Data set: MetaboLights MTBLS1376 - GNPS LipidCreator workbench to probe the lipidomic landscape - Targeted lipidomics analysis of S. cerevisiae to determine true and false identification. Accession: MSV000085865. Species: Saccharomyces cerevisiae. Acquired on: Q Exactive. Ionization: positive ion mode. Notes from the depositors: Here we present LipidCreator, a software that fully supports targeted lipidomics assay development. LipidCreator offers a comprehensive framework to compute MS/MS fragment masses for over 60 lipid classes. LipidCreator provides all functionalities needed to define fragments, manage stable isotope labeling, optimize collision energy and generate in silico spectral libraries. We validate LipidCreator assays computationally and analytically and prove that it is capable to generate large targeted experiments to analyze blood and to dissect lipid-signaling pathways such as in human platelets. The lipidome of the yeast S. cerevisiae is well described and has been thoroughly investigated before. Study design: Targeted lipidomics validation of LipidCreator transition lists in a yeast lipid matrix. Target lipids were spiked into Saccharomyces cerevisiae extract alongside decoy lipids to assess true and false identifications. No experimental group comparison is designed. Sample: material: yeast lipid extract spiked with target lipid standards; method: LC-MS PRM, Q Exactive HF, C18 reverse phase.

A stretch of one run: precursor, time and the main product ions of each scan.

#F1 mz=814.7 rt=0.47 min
above 60% of base peak: [211.8 211.8]
5-25%: [62.5 67.0 67.8 67.9 80.8 109.0 117.3 130.8 179.5 228.5 267.7 303.5 314.4 724.4 782.3]

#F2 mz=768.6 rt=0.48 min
above 60% of base peak: [376.8 474.8]
25-60%: [303.5 713.0]
5-25%: [54.3 55.0 59.7 61.4 64.8 70.3 91.5 92.7 120.4 134.8 229.5 314.8 343.6 394.9 420.3 509.7 755.1]
below 5%: [59.9 67.6]

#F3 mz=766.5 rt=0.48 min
above 60% of base peak: [212.0]
25-60%: [212.0]
5-25%: [60.3 63.2 145.0 303.5 472.8]
below 5%: [59.1 59.9 60.5 71.3 71.3 73.8 77.5 81.3 101.0 114.4 120.5 151.1 175.7 189.2 192.9 305.1 425.9]

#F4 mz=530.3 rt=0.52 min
above 60% of base peak: [212.0]
25-60%: [212.0]
5-25%: [56.0 62.8 62.9 63.4 65.5 68.1 68.3 73.0 74.4 77.7 80.8 89.1 89.1 126.0 155.0 158.6 196.0 198.9 224.3 303.5 358.7 359.2 372.3 389.1 398.9 485.3 530.4]
below 5%: [50.5 53.2 60.5 187.0 401.1]

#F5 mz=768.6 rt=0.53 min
above 60% of base peak: [376.8 474.8]
25-60%: [394.9]
5-25%: [78.8 84.9 198.5 279.0 712.9]
below 5%: [56.0 64.7 67.3 67.6 67.6 67.9 70.5 70.5 73.5 96.7 134.6 168.5 180.6 195.3 200.9 246.3 259.2 395.0 397.1 484.3 504.0]

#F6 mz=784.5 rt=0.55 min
above 60% of base peak: [392.8]
5-25%: [65.0 490.8 712.5]
below 5%: [59.9 65.0 67.7 75.8 131.0 254.1 273.2 277.6 345.9 372.3 508.8 609.1]

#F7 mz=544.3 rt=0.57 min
above 60% of base peak: [211.8]
25-60%: [211.8]
5-25%: [54.6 59.9 65.0 70.5 70.6 70.7 91.4 105.6 110.5 113.6 126.7 148.7 216.8 303.5 384.8 395.0 469.6 472.1 522.7]
below 5%: [52.8 57.7 59.6 77.2 185.1]

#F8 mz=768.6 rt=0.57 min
above 60% of base peak: [376.8 474.8]
5-25%: [64.9 64.9 70.4 325.2 332.7 394.9 634.3 713.0]
below 5%: [61.5 62.7 64.2 66.0 74.5 76.7 82.4 97.2 103.0 168.0 201.0 225.3 243.8 279.6 601.0]

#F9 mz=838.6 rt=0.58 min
above 60% of base peak: [212.0]
25-60%: [212.0]
5-25%: [60.5 60.6 74.3 93.4 107.4 111.3 189.5 275.7 296.6 544.7 616.7 620.7 658.7]
below 5%: [60.5 65.5 69.8 74.8 104.6 121.1 133.0 141.6 162.9 303.4]

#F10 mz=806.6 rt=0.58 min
above 60% of base peak: [414.8 512.8]
5-25%: [59.9 77.0 82.7 90.9 175.5 267.6 361.3 413.4 464.8 621.4 712.7 791.3]
below 5%: [58.9]

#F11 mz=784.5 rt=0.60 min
above 60% of base peak: [392.8]
25-60%: [212.0 212.0]
5-25%: [303.5 490.8]
below 5%: [176.2 455.1]

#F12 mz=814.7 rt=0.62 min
above 60% of base peak: [212.0]
25-60%: [212.0]
5-25%: [68.4 122.6 303.5 370.5 499.1 639.2]
below 5%: [60.5 64.2 65.5 65.6 81.4 110.7 116.9 193.1 200.1 200.9 208.7]

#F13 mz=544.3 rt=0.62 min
above 60% of base peak: [211.8 211.8]
5-25%: [58.9 60.9 71.7 80.6 81.1 84.6 93.4 129.5 147.8 303.5 323.3 352.1 387.9]
below 5%: [80.8]

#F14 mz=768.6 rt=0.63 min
above 60% of base peak: [376.8 474.8]
25-60%: [394.9]
5-25%: [96.2 212.1 303.5 311.5 581.6 581.6 713.0]
below 5%: [59.7 59.8 59.9 64.8 69.9 70.6 82.3 100.3 102.4 115.9 116.4 119.1 163.1 190.2 205.4 602.7]

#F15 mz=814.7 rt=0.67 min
above 60% of base peak: [211.8]
25-60%: [211.8]
5-25%: [245.7 303.5]
below 5%: [90.5 130.9 570.4 662.2]

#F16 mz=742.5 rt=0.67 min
above 60% of base peak: [212.0 212.0]
5-25%: [57.5 60.5 61.3 62.9 62.9 62.9 63.0 65.3 65.5 65.5 65.6 68.3 68.3 71.1 71.3 74.2 89.2 93.9 96.9 102.7 128.4 129.1 142.4 170.2 303.5 304.0 308.3 313.9 345.0 383.8 546.8 731.8]

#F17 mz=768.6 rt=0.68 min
above 60% of base peak: [376.8 474.8]
5-25%: [111.3 198.5 336.2 350.2 394.9 511.4 513.3 579.4 712.8]
below 5%: [62.4 65.0 66.8 70.5 70.6 70.6 77.1 80.6 85.0 90.3 114.2 115.8 152.2 285.2 347.9 385.9 413.0 452.8]

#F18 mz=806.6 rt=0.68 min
above 60% of base peak: [414.8]
25-60%: [512.8]
5-25%: [62.2 65.0 66.3 70.3 70.8 72.4 73.5 77.1 116.9 118.5 161.7 174.1 174.2 204.9 242.6 282.7 303.5 473.8 712.8]

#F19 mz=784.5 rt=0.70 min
above 60% of base peak: [392.8]
5-25%: [490.8 712.0]
below 5%: [63.8 73.4 178.4 184.0 199.5 447.4 691.9]

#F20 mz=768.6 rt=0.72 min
above 60% of base peak: [376.8 474.8]
25-60%: [394.9]
5-25%: [303.5 713.0]
below 5%: [60.6 67.7 69.8 70.3 73.6 83.6 113.8 145.7 179.6 269.9 363.9]

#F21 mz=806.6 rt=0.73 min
above 60% of base peak: [212.0]
25-60%: [414.8 512.8]
below 5%: [62.9 65.6]

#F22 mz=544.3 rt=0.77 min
above 60% of base peak: [212.0 212.0]
5-25%: [54.0 63.0 74.5 77.5 131.0 138.8 170.7 186.3 259.4 303.5 346.5 350.0 488.3]
below 5%: [65.4]

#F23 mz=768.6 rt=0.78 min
above 60% of base peak: [376.8 474.8]
5-25%: [62.3 70.3 143.1 279.7 394.9 479.6 713.0]
below 5%: [57.6 63.4 63.5 64.9 66.6 71.2 83.4 100.9 111.3 117.7 126.2 136.7 151.8 176.4 196.1 298.0 328.9 332.8 453.3]

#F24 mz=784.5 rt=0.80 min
above 60% of base peak: [392.8]
5-25%: [82.2 85.4 142.2 303.5 307.9 490.8 712.8]
below 5%: [56.4 64.8 64.9 65.0 67.7 76.9 84.7 91.1 98.7 119.7 132.8 158.1 159.8 160.5 164.3 184.4 262.8 553.6]

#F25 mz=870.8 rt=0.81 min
above 60% of base peak: [212.0]
25-60%: [212.0]
5-25%: [63.1 65.6 65.6 65.7 67.7 68.4 68.4 156.8 208.1 255.6 268.7 303.5 351.4 656.5 841.6]
below 5%: [63.0 65.7 68.2 71.4 74.4 172.0 175.7 176.1 177.9 182.2 213.3 460.3 692.6]

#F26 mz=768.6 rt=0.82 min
above 60% of base peak: [212.0 376.8]
25-60%: [474.8]
5-25%: [394.9 438.5]
below 5%: [56.1 60.5 63.1 65.4 106.4 116.9 120.8 390.2 410.7 427.2 465.5 611.9 616.3 674.3]

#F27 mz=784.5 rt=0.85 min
above 60% of base peak: [392.8]
5-25%: [303.5 408.7 490.8 712.8]
below 5%: [55.6 70.2 88.3 98.8 203.3 323.6 440.6 508.8]

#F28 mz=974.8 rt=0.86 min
above 60% of base peak: [212.0]
5-25%: [84.4 212.0 484.8]
below 5%: [119.1 125.7 203.1 212.0 383.1 962.8]

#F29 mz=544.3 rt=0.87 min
above 60% of base peak: [211.8]
25-60%: [211.8]
5-25%: [60.0 65.1 68.9 70.7 95.8 200.4 261.4 276.8 303.5 408.6]
below 5%: [59.2 61.7 61.8 62.1 63.0 88.0 89.6 99.9 103.5 487.6]

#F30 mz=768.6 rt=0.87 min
above 60% of base peak: [376.8 474.8]
5-25%: [70.4 330.4 394.9 547.4 663.7 668.0 712.9]
below 5%: [59.9 64.9 64.9 69.5 81.2 136.0]
